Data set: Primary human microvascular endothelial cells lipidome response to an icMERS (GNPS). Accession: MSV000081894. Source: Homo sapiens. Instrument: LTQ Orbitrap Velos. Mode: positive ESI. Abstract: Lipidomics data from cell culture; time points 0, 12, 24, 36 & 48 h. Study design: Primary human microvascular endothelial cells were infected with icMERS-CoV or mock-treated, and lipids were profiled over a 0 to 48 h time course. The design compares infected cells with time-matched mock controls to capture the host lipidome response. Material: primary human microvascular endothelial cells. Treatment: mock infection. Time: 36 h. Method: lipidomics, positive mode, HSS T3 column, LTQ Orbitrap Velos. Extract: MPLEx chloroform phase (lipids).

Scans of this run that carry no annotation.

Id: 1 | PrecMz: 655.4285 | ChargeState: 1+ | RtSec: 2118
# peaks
1) 129.962/10
2) 228.871/9
3) 282.223/10
4) 301.718/11
5) 333.820/10
6) 381.178/12
7) 418.813/10
8) 543.398/100

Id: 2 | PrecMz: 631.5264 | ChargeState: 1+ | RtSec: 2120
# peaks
1) 431.335/4
2) 432.338/9
3) 433.342/6
4) 462.335/1
5) 475.396/2
6) 476.402/6
7) 477.405/4
8) 517.396/3
9) 518.399/18
10) 519.402/19
11) 544.463/3
12) 545.466/5
13) 616.505/1
14) 631.528/100

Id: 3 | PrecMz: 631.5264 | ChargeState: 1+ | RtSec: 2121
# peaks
1) 431.390/7
2) 432.392/16
3) 433.380/8
4) 476.464/6
5) 488.451/6
6) 517.517/21
7) 518.496/100
8) 519.413/62
9) 544.510/12
10) 545.490/9

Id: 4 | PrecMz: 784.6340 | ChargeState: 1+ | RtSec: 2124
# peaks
1) 184.073/37
2) 298.311/4
3) 305.131/5
4) 312.325/69
5) 361.191/100
6) 417.254/79
7) 473.316/21

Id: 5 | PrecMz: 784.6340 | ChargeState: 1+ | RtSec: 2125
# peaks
1) 312.310/18
2) 417.251/10
3) 473.239/100

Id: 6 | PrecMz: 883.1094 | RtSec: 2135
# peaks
1) 133.085/4
2) 199.169/7
3) 227.200/100
4) 228.203/58
5) 229.206/14
6) 255.231/10
7) 283.018/11
8) 283.262/9

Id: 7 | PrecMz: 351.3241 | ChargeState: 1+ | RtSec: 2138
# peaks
1) 95.085/76
2) 97.101/42
3) 109.101/95
4) 111.116/35
5) 123.116/96
6) 137.132/100
7) 151.148/53
8) 165.127/25
9) 165.163/33
10) 179.179/32
11) 183.137/56
12) 207.174/26
13) 333.314/59
14) 351.321/82

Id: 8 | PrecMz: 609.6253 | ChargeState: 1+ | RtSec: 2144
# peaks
1) 221.083/11
2) 287.101/9
3) 298.310/30
4) 312.325/100
5) 355.068/38
6) 401.473/9
7) 439.202/51
8) 479.231/38
9) 495.265/38
10) 497.242/47
11) 535.294/37
12) 551.322/13
13) 553.304/97
14) 591.361/25

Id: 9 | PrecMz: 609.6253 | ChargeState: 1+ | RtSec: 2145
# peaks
1) 298.279/17
2) 312.315/100
3) 355.138/7
4) 553.339/13
5) 591.470/5
6) 592.444/5

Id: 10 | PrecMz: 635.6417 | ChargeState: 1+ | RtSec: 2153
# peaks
1) 298.360/10
2) 338.297/100
3) 523.280/5
4) 579.361/36
5) 580.468/8
6) 617.582/7

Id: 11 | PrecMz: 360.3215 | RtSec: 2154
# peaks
1) 305.108/100

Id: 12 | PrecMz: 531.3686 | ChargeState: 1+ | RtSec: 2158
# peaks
1) 377.256/4
2) 457.293/12
3) 473.400/9
4) 474.785/5
5) 475.390/29
6) 486.343/14
7) 489.564/5
8) 495.513/7
9) 513.400/100
10) 514.457/8

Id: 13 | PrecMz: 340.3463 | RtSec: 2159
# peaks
1) 304.373/6
2) 305.303/48
3) 322.351/14
4) 323.338/100

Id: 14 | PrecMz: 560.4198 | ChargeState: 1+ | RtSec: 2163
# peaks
1) 442.292/9
2) 448.390/11
3) 473.284/100
4) 476.402/10
5) 501.400/8
6) 502.598/15
7) 504.479/21
8) 515.328/34
9) 517.515/10
10) 524.321/7
11) 525.293/15
12) 541.637/23
13) 542.475/81
14) 543.449/49

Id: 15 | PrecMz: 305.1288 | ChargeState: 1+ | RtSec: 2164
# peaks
1) 249.067/100
2) 305.129/66

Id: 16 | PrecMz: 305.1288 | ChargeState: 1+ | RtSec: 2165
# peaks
1) 249.098/100

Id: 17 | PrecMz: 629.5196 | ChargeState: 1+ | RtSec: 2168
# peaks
1) 363.273/2
2) 431.335/23
3) 461.334/3
4) 475.398/7
5) 487.398/4
6) 517.396/44
7) 543.460/8
8) 614.497/2
9) 629.521/100

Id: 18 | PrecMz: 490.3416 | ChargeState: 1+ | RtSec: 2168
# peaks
1) 321.125/11
2) 322.128/17
3) 377.186/34
4) 378.190/100
5) 433.248/5
6) 434.251/32

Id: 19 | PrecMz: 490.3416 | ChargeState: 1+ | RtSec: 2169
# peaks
1) 378.183/8
2) 433.337/20
3) 434.261/100
4) 455.348/5
5) 472.369/20
6) 473.404/22

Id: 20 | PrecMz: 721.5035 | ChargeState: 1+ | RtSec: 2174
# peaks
1) 531.361/16
2) 563.657/22
3) 606.596/76
4) 633.575/17
5) 661.619/55
6) 663.584/100
7) 665.394/34
8) 676.397/28
9) 680.076/17
10) 689.250/18
11) 701.407/23
12) 702.930/24
13) 703.651/95
14) 704.678/26

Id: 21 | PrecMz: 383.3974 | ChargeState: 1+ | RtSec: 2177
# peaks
1) 109.101/5
2) 283.318/18
3) 313.329/6
4) 323.352/6
5) 324.333/41
6) 327.077/100
7) 341.358/4
8) 355.375/13

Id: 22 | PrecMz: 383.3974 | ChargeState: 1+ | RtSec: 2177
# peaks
1) 243.243/4
2) 271.306/9
3) 283.339/9
4) 299.341/4
5) 323.400/23
6) 324.404/25
7) 327.174/100
8) 328.135/13
9) 337.186/6
10) 365.381/84
11) 366.402/15

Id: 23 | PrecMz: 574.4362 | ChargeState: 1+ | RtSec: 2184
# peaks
1) 227.235/77
2) 255.197/100
3) 256.284/40
4) 511.507/18
5) 515.514/18
6) 516.553/16
7) 517.684/16
8) 518.585/55
9) 529.479/39
10) 539.487/20
11) 555.599/19
12) 556.469/93
13) 557.450/49
14) 565.465/27

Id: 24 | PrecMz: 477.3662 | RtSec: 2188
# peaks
1) 109.066/6
2) 123.155/6
3) 137.064/4
4) 151.150/12
5) 193.109/6
6) 420.287/7
7) 421.247/19
8) 441.506/11
9) 459.409/100
10) 460.348/8

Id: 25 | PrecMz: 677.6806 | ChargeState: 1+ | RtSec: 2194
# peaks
1) 338.364/63
2) 339.384/100
3) 340.331/60
4) 621.356/7
5) 659.609/13
6) 660.570/5
7) 661.514/9

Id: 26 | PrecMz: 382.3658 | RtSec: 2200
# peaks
1) 270.311/4
2) 298.293/4
3) 323.380/33
4) 354.412/100
5) 364.379/71
6) 365.334/11
7) 382.371/64

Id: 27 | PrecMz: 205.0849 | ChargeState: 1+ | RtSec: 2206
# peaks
1) 102.946/35
2) 107.085/46
3) 109.100/44
4) 119.948/34
5) 121.101/72
6) 135.117/91
7) 149.132/100
8) 159.120/40
9) 163.111/37
10) 177.128/49
11) 205.086/74

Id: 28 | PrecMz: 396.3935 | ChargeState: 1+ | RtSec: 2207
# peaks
1) 123.144/6
2) 130.080/6
3) 154.196/6
4) 284.333/10
5) 298.363/12
6) 323.384/27
7) 327.298/5
8) 336.373/16
9) 350.426/6
10) 354.362/51
11) 360.384/14
12) 368.422/23
13) 378.353/100
14) 379.362/15

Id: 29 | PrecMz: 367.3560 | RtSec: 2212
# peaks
1) 95.085/11
2) 97.101/13
3) 109.101/24
4) 111.116/14
5) 123.116/16
6) 125.096/9
7) 125.132/8
8) 137.132/9
9) 149.132/16
10) 151.148/11
11) 163.148/7
12) 191.179/8
13) 349.346/10
14) 367.353/100

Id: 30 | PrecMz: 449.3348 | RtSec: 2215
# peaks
1) 123.158/10
2) 151.190/6
3) 389.309/4
4) 391.449/9
5) 393.356/9
6) 403.489/5
7) 431.401/100
8) 432.386/10

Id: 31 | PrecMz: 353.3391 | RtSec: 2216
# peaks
1) 123.126/10
2) 125.166/5
3) 143.148/5
4) 149.185/5
5) 151.099/6
6) 207.183/4
7) 239.291/5
8) 295.359/9
9) 303.349/11
10) 317.345/22
11) 321.398/5
12) 335.352/100
13) 336.303/9

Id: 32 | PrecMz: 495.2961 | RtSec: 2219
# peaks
1) 208.218/7
2) 383.076/6
3) 393.475/5
4) 407.445/5
5) 421.323/7
6) 435.463/11
7) 437.435/8
8) 439.223/35
9) 448.511/100
10) 449.465/7
11) 459.494/6
12) 476.653/9
13) 477.471/67
14) 478.510/48

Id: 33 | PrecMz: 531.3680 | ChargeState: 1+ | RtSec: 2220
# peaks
1) 271.162/4
2) 292.205/5
3) 325.177/5
4) 403.385/12
5) 405.396/9
6) 459.404/9
7) 471.400/4
8) 473.519/8
9) 475.309/100
10) 485.514/13
11) 486.492/34
12) 495.488/5
13) 496.378/6
14) 513.492/66

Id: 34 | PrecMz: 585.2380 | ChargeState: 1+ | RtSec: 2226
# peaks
1) 211.171/28
2) 339.972/16
3) 475.360/5
4) 529.456/6
5) 566.262/6
6) 567.633/44
7) 568.255/100

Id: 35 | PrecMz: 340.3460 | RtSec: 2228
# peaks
1) 305.335/49
2) 322.312/16
3) 323.315/100

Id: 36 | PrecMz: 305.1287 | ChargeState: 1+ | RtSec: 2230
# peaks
1) 249.042/100
2) 249.740/5

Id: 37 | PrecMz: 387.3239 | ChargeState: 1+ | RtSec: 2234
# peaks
1) 173.061/7
2) 201.115/100
3) 219.087/9
4) 331.219/6
5) 369.307/22
6) 370.306/37

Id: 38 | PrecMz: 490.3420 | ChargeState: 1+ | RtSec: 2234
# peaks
1) 109.101/6
2) 321.124/8
3) 322.128/16
4) 336.363/7
5) 377.187/39
6) 378.190/100
7) 433.249/5
8) 434.252/30
9) 479.279/4

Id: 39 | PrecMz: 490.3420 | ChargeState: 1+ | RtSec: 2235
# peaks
1) 378.220/6
2) 433.446/19
3) 434.276/100
4) 472.471/17
5) 473.371/13

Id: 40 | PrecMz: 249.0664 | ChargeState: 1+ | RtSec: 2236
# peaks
1) 121.149/12
2) 123.146/23
3) 135.150/8
4) 137.161/19
5) 149.138/15
6) 151.191/29
7) 176.200/12
8) 179.146/13
9) 191.221/14
10) 193.161/25
11) 203.223/10
12) 213.243/10
13) 221.266/13
14) 231.268/100

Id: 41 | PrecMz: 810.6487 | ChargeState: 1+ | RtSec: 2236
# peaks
1) 103.913/5
2) 133.087/5
3) 184.073/100
4) 206.069/5
5) 207.998/7
6) 338.342/11
7) 339.287/8
8) 361.194/10
9) 368.844/5
10) 417.254/11
11) 449.885/5
12) 625.517/24
13) 644.448/5
14) 717.611/5

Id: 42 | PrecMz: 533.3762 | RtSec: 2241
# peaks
1) 196.185/7
2) 403.372/5
3) 417.462/5
4) 421.268/6
5) 445.424/6
6) 459.409/12
7) 473.458/67
8) 474.468/25
9) 475.424/25
10) 477.328/17
11) 487.540/8
12) 497.466/19
13) 515.426/100
14) 516.495/20

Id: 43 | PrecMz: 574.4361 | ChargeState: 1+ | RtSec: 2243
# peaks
1) 227.268/93
2) 228.195/40
3) 255.203/100
4) 256.224/53
5) 377.228/8
6) 462.682/8
7) 516.473/13
8) 518.365/11
9) 519.000/21
10) 529.571/19
11) 555.604/18
12) 556.483/53
13) 557.508/30
14) 565.594/51

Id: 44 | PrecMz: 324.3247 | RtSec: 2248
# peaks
1) 97.117/12
2) 240.254/5
3) 242.265/5
4) 254.292/6
5) 278.261/8
6) 279.165/100
7) 306.331/17
8) 307.324/9

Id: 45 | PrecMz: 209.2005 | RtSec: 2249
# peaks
1) 139.043/6
2) 149.021/90
3) 151.063/5
4) 153.129/4
5) 167.020/49
6) 181.219/5
7) 182.225/5
8) 191.052/100

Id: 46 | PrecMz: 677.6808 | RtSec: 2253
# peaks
1) 338.323/49
2) 339.306/100
3) 340.333/52
4) 621.504/5
5) 659.477/9
6) 660.513/5
7) 661.440/8

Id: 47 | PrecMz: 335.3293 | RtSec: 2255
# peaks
1) 85.113/7
2) 107.115/7
3) 111.128/8
4) 125.136/10
5) 149.194/14
6) 151.166/7
7) 167.130/21
8) 179.218/6
9) 191.166/30
10) 233.286/11
11) 277.261/9
12) 291.286/6
13) 317.361/100
14) 335.325/95

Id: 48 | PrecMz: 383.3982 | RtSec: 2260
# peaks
1) 155.159/4
2) 271.207/5
3) 295.262/5
4) 298.286/5
5) 299.229/5
6) 309.349/4
7) 323.320/18
8) 324.370/25
9) 327.151/11
10) 347.372/8
11) 354.407/7
12) 355.401/75
13) 365.376/100
14) 366.344/11

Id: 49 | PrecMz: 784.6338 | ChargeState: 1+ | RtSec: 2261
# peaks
1) 184.073/30
2) 207.997/10
3) 305.130/6
4) 361.191/100
5) 417.254/94
6) 473.316/34

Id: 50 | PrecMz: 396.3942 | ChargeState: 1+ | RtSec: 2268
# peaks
1) 270.205/8
2) 284.352/16
3) 312.345/9
4) 322.353/6
5) 323.312/46
6) 324.284/6
7) 336.347/28
8) 338.379/12
9) 340.363/8
10) 350.401/13
11) 354.380/34
12) 360.415/19
13) 378.353/100
14) 379.394/20

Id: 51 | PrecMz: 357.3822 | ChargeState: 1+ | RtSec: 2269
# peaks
1) 124.145/15
2) 156.175/44
3) 184.206/90
4) 185.209/44
5) 212.237/100
6) 213.240/45
7) 240.269/45
8) 241.272/29
9) 285.332/20
10) 299.195/13
11) 301.328/49
12) 338.379/31
13) 339.344/31
14) 339.382/36

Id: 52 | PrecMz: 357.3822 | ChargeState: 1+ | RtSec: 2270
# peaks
1) 184.221/4
2) 189.236/10
3) 231.203/5
4) 265.251/4
5) 273.268/11
6) 283.311/9
7) 296.318/10
8) 297.360/5
9) 301.356/50
10) 312.382/100
11) 338.719/7
12) 339.397/67

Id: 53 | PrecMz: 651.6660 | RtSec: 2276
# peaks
1) 312.353/13
2) 313.351/19
3) 314.351/10
4) 339.394/5
5) 539.278/11
6) 595.391/100
7) 596.372/29

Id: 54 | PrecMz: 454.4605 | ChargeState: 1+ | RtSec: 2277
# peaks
1) 394.329/9
2) 409.473/5
3) 436.454/21
4) 437.388/100

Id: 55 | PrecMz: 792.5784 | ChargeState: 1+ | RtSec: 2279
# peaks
1) 199.173/8
2) 227.214/100
3) 255.219/14
4) 607.650/4
5) 774.760/10
6) 775.603/34

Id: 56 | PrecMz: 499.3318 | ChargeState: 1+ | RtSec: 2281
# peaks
1) 387.207/20
2) 443.270/100
3) 499.332/10

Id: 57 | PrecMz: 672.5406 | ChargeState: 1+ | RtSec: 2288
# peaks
1) 475.416/38
2) 476.491/8
3) 501.513/6
4) 560.429/100
5) 561.408/7
6) 612.534/20
7) 613.637/4

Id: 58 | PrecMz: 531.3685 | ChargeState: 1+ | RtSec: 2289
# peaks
1) 255.176/30
2) 279.169/18
3) 320.833/19
4) 389.364/34
5) 403.441/26
6) 419.382/24
7) 459.271/32
8) 475.369/100
9) 485.482/16
10) 496.471/19
11) 513.486/65
12) 514.384/28
13) 522.774/23
14) 523.767/26

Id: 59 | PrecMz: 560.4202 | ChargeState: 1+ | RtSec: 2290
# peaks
1) 339.239/5
2) 430.378/6
3) 473.302/100
4) 476.281/6
5) 501.446/7
6) 502.504/5
7) 504.483/14
8) 514.748/7
9) 515.460/8
10) 524.362/5
11) 525.459/10
12) 541.554/6
13) 542.543/31
14) 543.356/16

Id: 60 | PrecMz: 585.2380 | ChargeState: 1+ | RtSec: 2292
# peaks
1) 211.185/23
2) 340.013/13
3) 529.465/10
4) 567.319/17
5) 568.178/100
